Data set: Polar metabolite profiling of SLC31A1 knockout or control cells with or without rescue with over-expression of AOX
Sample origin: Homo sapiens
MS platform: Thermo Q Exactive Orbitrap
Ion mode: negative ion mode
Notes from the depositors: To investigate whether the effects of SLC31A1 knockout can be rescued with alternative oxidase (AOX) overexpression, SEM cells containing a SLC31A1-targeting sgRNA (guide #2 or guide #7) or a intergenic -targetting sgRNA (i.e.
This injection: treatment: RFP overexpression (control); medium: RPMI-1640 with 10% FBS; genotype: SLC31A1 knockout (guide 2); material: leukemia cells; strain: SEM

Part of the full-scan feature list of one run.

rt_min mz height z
12.25 559.099 1.5e5 -
12.25 134.047 9.8e4 -
12.27 307.031 4.8e5 -
12.27 154.004 1.8e5 -
12.27 130.999 9.1e4 -
12.27 379.053 8.6e4 -
12.30 153.992 1.3e5 -
12.30 363.057 8.5e4 -
12.32 378.049 3.5e5 -
12.32 449.058 2.2e5 -
12.32 533.079 1.7e5 -
12.32 565.106 1.2e5 -
12.32 467.069 1.2e5 -
12.32 611.114 9.7e4 -
12.32 389.074 8.0e4 1
12.34 431.048 1.7e5 1
12.35 96.970 6.8e5 -
12.35 91.022 4.7e5 -
12.35 383.047 2.6e5 -
12.35 141.020 2.2e5 -
12.35 403.053 2.0e5 1
12.35 599.112 1.1e5 -
12.37 154.005 1.5e5 -
12.37 377.053 9.0e4 -
12.39 249.026 1.8e5 -
12.42 198.005 1.5e6 1
12.42 99.009 7.2e5 -
12.42 87.009 5.9e5 -
12.42 405.069 2.2e5 -
12.42 341.074 1.9e5 1
12.42 185.987 1.4e5 -
12.42 422.089 1.0e5 -
12.42 507.101 1.0e5 -
12.42 509.079 8.2e4 -
12.45 312.037 3.9e5 -
12.45 112.988 2.7e5 -
12.45 153.991 1.3e5 -
12.45 341.016 1.0e5 1
12.45 317.052 1.0e5 -
12.47 364.992 3.7e5 1
12.47 259.985 3.7e5 -
12.47 276.988 1.7e5 -
12.47 260.993 1.5e5 -
12.47 350.977 1.1e5 -
12.47 391.034 9.7e4 -
12.48 451.074 3.3e5 -
12.48 371.027 2.0e5 -
12.48 137.036 1.5e5 -
12.48 463.074 7.7e4 -
12.50 391.053 1.3e5 1
12.50 216.015 1.2e6 1
12.50 261.025 4.3e5 -
12.50 172.025 3.9e5 -
12.53 427.054 5.6e5 1
12.55 426.059 1.3e5 -
12.55 229.959 1.3e5 -
12.58 387.058 2.2e5 1
12.60 353.037 3.1e5 -
12.60 361.042 5.4e5 -
12.60 339.047 1.2e5 -
12.62 381.032 1.7e5 1
12.63 309.047 1.7e5 -
12.65 515.090 3.0e5 1
12.65 409.044 2.2e5 -
12.66 231.051 1.6e5 -
12.66 495.080 9.4e4 -
12.66 129.092 8.1e4 -
12.66 567.123 8.0e4 -
12.68 306.986 1.5e6 1
12.68 579.029 1.1e5 -
12.68 276.988 9.5e4 -
12.68 260.993 7.7e4 -
12.68 112.988 2.6e5 -
12.68 289.020 2.4e5 1
12.68 285.026 1.6e5 -
12.68 153.991 1.0e5 -
12.68 477.069 9.6e4 -
12.68 347.004 7.6e4 -
12.71 143.976 1.3e5 -
12.71 369.009 1.1e5 -
12.71 154.005 8.6e4 -
12.71 166.999 8.3e4 -
12.73 187.966 2.8e5 -
12.75 345.059 1.1e5 -
12.76 231.015 7.6e5 1
12.76 245.031 3.4e5 -
12.78 159.030 6.7e5 -
12.83 493.064 1.1e5 -
12.84 169.015 7.0e5 -
12.84 303.036 3.4e5 1
12.84 349.042 2.7e5 -
12.84 581.101 9.6e4 -
12.84 162.894 9.4e4 -
12.84 518.090 9.2e4 -
12.84 424.055 9.0e4 -
12.84 535.095 7.8e4 -
12.86 187.025 3.1e5 -
12.86 477.090 8.9e4 -
12.86 154.004 8.3e4 -
12.88 379.034 2.2e5 -
12.88 537.106 1.6e5 -
12.89 157.014 2.6e5 -
12.89 139.004 1.4e5 -
12.89 397.043 1.3e5 -
12.89 297.047 9.5e4 -
12.89 215.998 8.6e4 -
12.91 219.015 2.6e5 -
12.91 210.986 1.4e5 -
12.91 124.988 8.9e4 -
12.94 73.030 1.9e5 -
12.96 379.016 8.2e4 -
13.04 659.094 1.4e5 1
13.04 153.990 7.8e4 -
13.07 307.031 4.7e5 1
13.07 365.037 1.6e5 1
13.09 292.978 1.6e5 -
13.09 140.983 1.4e5 -
13.11 293.052 1.3e5 -
13.12 72.993 1.4e5 -
13.12 370.956 1.2e5 -
13.17 367.053 2.5e5 1
13.19 257.982 1.2e5 -
13.19 343.031 1.1e5 -
13.27 319.031 5.3e5 1
13.27 419.048 4.9e5 1
13.27 112.988 3.3e5 -
13.27 373.042 2.9e5 1
13.27 265.020 9.7e4 -
13.29 487.073 1.0e5 1
13.30 345.059 1.4e5 -
13.35 240.052 5.9e5 1
13.35 342.045 5.1e5 -
13.35 159.528 2.2e5 2
13.35 216.052 2.0e5 -
13.35 146.046 9.7e4 -
13.35 286.021 8.9e4 -
13.35 172.062 8.8e4 -
13.37 364.028 1.1e5 -
13.38 289.021 4.4e5 1
13.38 110.025 3.7e5 -
13.38 197.010 2.9e5 -
13.38 227.020 2.2e5 -
13.38 437.058 1.9e5 -
13.38 663.117 8.7e4 -
13.38 284.041 8.7e4 -
13.40 355.052 1.1e5 1
13.42 275.041 1.5e6 1
13.42 435.079 2.5e5 1
13.42 433.063 2.3e5 1
13.43 479.069 2.2e5 -
13.43 335.063 1.2e5 -
13.48 331.031 3.5e5 -
13.50 273.026 1.8e5 1
13.61 259.010 2.4e5 1
13.61 349.031 8.8e4 -
13.61 293.176 8.4e4 -
13.66 153.113 7.8e4 -
13.69 285.026 1.9e5 -
13.69 393.032 1.3e5 -
13.74 129.020 1.3e6 -
13.74 442.933 8.0e4 1
13.76 395.048 7.7e4 -
13.76 370.042 8.3e4 -
13.79 271.010 2.0e5 -
13.86 359.063 9.9e4 -
13.89 541.068 1.3e5 -
13.94 276.045 8.1e4 1
14.02 89.025 9.0e5 -
14.04 257.982 8.0e4 -
14.05 214.000 3.8e5 -
14.07 254.982 1.6e5 -
14.07 178.060 1.3e5 -
14.10 131.083 6.9e5 -
14.10 195.087 2.7e5 -
14.10 170.010 1.4e5 -
14.10 235.079 8.4e4 -
14.10 369.199 8.2e4 1
14.12 183.113 7.9e5 -
14.12 205.095 7.8e4 -
14.15 116.929 3.1e5 -
14.15 174.108 1.7e5 -
14.15 138.094 1.5e5 -
14.15 445.063 1.0e5 -
14.20 194.906 2.8e5 -
14.48 507.064 1.1e5 1
14.51 417.069 1.4e5 -
14.51 373.042 1.2e5 1
14.51 254.982 9.1e4 -
14.54 384.004 7.8e4 -
14.61 322.981 1.1e5 -
14.64 213.982 4.7e5 -
14.67 212.973 9.8e4 -
14.67 167.976 8.2e4 -
14.69 366.971 1.2e5 -
14.69 378.989 1.2e5 -
14.69 168.984 1.1e5 -
14.72 198.955 1.2e5 -
14.74 432.943 8.3e4 -
14.76 444.948 9.9e4 -
14.79 275.041 1.4e5 1
14.95 258.921 1.8e5 -
14.95 289.057 8.9e4 -
15.02 503.049 1.1e5 -
15.10 145.014 1.3e6 -
15.10 129.020 1.1e6 -
15.10 128.035 9.1e5 -
15.10 141.002 1.6e5 -
15.10 228.999 1.3e5 -
15.10 382.966 1.0e5 1
15.12 335.008 1.4e5 -
15.12 479.069 1.2e5 -
15.36 129.020 1.1e6 -
15.36 89.025 8.2e5 -
15.51 363.978 1.8e5 -
15.57 128.035 7.8e5 -
15.65 406.903 1.4e5 -
15.65 135.945 8.7e4 -
15.73 298.914 8.2e4 1
15.75 381.988 1.0e5 1
15.85 89.025 7.3e5 -
15.85 80.965 6.0e5 -
15.85 127.004 4.6e5 -
15.88 96.970 3.4e5 -
15.98 232.925 1.4e5 -
16.04 75.009 3.6e5 -
16.09 88.004 2.6e5 -
16.19 128.035 8.4e5 -
16.19 127.004 4.4e5 -
16.19 119.035 7.9e4 -
16.22 96.970 3.2e5 -
16.24 166.055 1.1e5 -
16.40 154.948 2.9e5 -
16.40 173.958 7.7e4 -
16.42 172.958 7.1e5 -
16.48 128.035 7.8e5 -
16.48 328.926 2.1e5 -
16.48 96.977 1.2e5 -
16.58 127.004 4.4e5 -
16.73 128.035 8.0e5 -
16.76 89.024 7.3e5 -
16.79 91.022 4.2e5 -
16.86 250.948 1.6e5 -
16.89 99.009 5.1e5 -
16.92 89.024 6.9e5 -
16.92 127.004 4.0e5 -
16.99 76.970 2.9e5 -
17.02 99.009 4.7e5 -
17.05 128.035 8.4e5 -
17.05 127.004 4.8e5 -
17.12 75.009 3.3e5 -
17.15 314.886 9.3e4 -
17.23 127.004 3.9e5 -
17.23 94.993 2.4e5 -
17.23 365.994 1.2e5 1
17.25 254.919 9.9e4 -
17.28 154.960 1.0e5 -
17.28 180.958 1.0e5 -
17.30 127.004 4.3e5 -
17.33 172.971 1.1e5 -
17.33 204.914 9.4e4 -
17.43 244.906 9.8e4 -
17.46 89.024 6.8e5 -
17.46 99.009 4.3e5 -
17.46 88.004 2.8e5 -
17.46 94.993 2.5e5 -
17.48 246.930 8.1e4 -
17.51 310.878 9.1e4 -
17.53 350.871 8.4e4 -
17.53 416.842 7.7e4 -
17.56 128.035 9.0e5 -
17.56 99.009 4.9e5 -
17.56 127.004 4.7e5 -
17.59 80.965 6.5e5 -
17.62 87.045 8.5e4 -
17.64 145.014 7.3e5 -
17.64 120.972 1.2e5 -
17.64 119.035 9.2e4 -
17.69 150.962 2.0e5 -
17.69 122.963 1.3e5 -
17.69 838.397 1.1e5 -
17.72 129.019 8.8e5 -
17.72 110.025 3.2e5 -
17.72 200.958 1.2e5 -
17.72 84.991 8.7e4 -
17.72 228.840 7.9e4 -
17.74 162.952 3.8e5 -
17.74 366.971 7.9e4 -
17.74 286.974 7.8e4 -
17.74 580.315 7.8e4 -
17.76 91.638 1.8e5 -
17.76 188.930 1.7e5 -
17.76 112.988 1.7e5 -
17.76 229.023 1.2e5 -
17.76 86.025 9.6e4 -
17.79 82.975 6.5e5 -
17.79 162.967 3.8e5 -
17.79 227.022 2.1e5 -
17.79 146.987 1.7e5 -
17.79 860.387 1.3e5 -
17.79 354.860 8.4e4 -
17.81 246.898 4.2e5 -
17.81 211.953 2.0e5 -
17.81 754.423 1.8e5 -
17.81 229.026 1.5e5 -
17.81 645.293 1.3e5 -
17.81 76.200 7.9e4 -
17.84 402.884 4.3e5 -
17.84 228.923 4.3e5 -
17.84 150.963 3.5e5 -
17.84 182.923 1.7e5 -
17.84 100.002 1.6e5 -
17.84 228.917 1.6e5 -
17.84 140.934 1.5e5 -
17.84 83.726 1.1e5 -
17.84 70.312 9.5e4 -
17.86 613.803 1.1e6 -
17.86 400.924 2.5e5 -
17.86 144.976 1.5e6 -
17.86 579.812 1.1e6 1
17.86 230.936 1.1e6 -
17.86 124.002 5.3e5 -
17.86 686.282 5.1e5 -
17.86 560.318 4.6e5 -
17.86 654.792 4.4e5 -
17.86 190.944 4.4e5 -
17.86 111.009 4.2e5 -
17.86 162.905 2.4e5 -
17.86 122.025 1.8e5 -
17.86 182.005 1.7e5 -
17.86 360.895 1.3e5 -
17.86 590.816 1.1e5 -
17.86 73.978 9.7e4 -
17.86 101.989 9.5e4 -
17.86 81.991 8.8e4 -
17.88 295.907 1.5e6 -
17.88 295.406 5.1e5 -
17.88 666.283 5.0e5 2
17.88 613.302 4.6e5 -
17.88 683.444 3.9e5 -
17.88 614.805 3.7e5 -
17.88 620.816 2.8e5 -
17.88 400.814 2.2e5 -
17.88 334.855 2.0e5 -
17.88 228.909 1.8e5 -
17.88 294.877 1.5e5 -
17.88 580.314 1.5e5 -
17.89 206.950 1.1e6 -
17.89 190.955 1.0e6 -
17.89 296.908 7.3e5 -
17.89 838.064 5.9e5 -
17.89 754.088 5.7e5 -
17.89 719.266 5.6e5 -
17.89 180.926 5.0e5 -
17.89 826.735 4.3e5 -
17.89 352.863 3.9e5 -
17.89 772.751 3.9e5 -
17.89 167.961 3.2e5 -
17.89 696.776 3.1e5 -
17.89 706.784 3.1e5 -
17.89 845.231 3.1e5 -
17.89 400.841 2.9e5 -
17.89 392.856 2.7e5 -
17.89 124.972 2.7e5 -
17.89 489.854 1.8e5 -
17.89 220.919 1.7e5 -
17.89 694.805 1.6e5 -
17.89 574.821 1.5e5 -
17.89 984.180 1.3e5 -
17.89 383.889 1.2e5 -
17.89 73.727 8.2e4 -
17.91 305.920 1.2e5 -
17.91 226.018 1.6e6 -
17.91 253.927 1.5e6 -
17.91 399.885 1.5e6 -
17.91 844.729 1.4e6 -
17.91 482.871 1.3e6 -
17.91 453.851 1.3e6 -
17.91 877.714 1.2e6 -
17.91 227.948 1.2e6 -
17.91 908.712 1.2e6 -
17.91 82.975 9.5e5 -
17.91 897.710 9.4e5 -
17.91 802.743 9.3e5 -
17.91 362.892 7.9e5 -
17.91 767.419 7.7e5 -
17.91 864.725 7.4e5 1
17.91 950.694 6.2e5 -
17.91 772.250 6.1e5 -
17.91 547.828 5.5e5 -
17.91 983.679 5.3e5 -
17.91 588.837 4.7e5 -
17.91 508.836 4.7e5 -
17.91 970.690 4.7e5 -
17.91 286.891 4.4e5 -
17.91 873.384 3.9e5 -
17.91 123.971 3.8e5 -
17.91 243.979 3.8e5 -
17.91 334.918 3.5e5 -
17.91 759.767 3.3e5 -
17.91 334.876 3.2e5 -
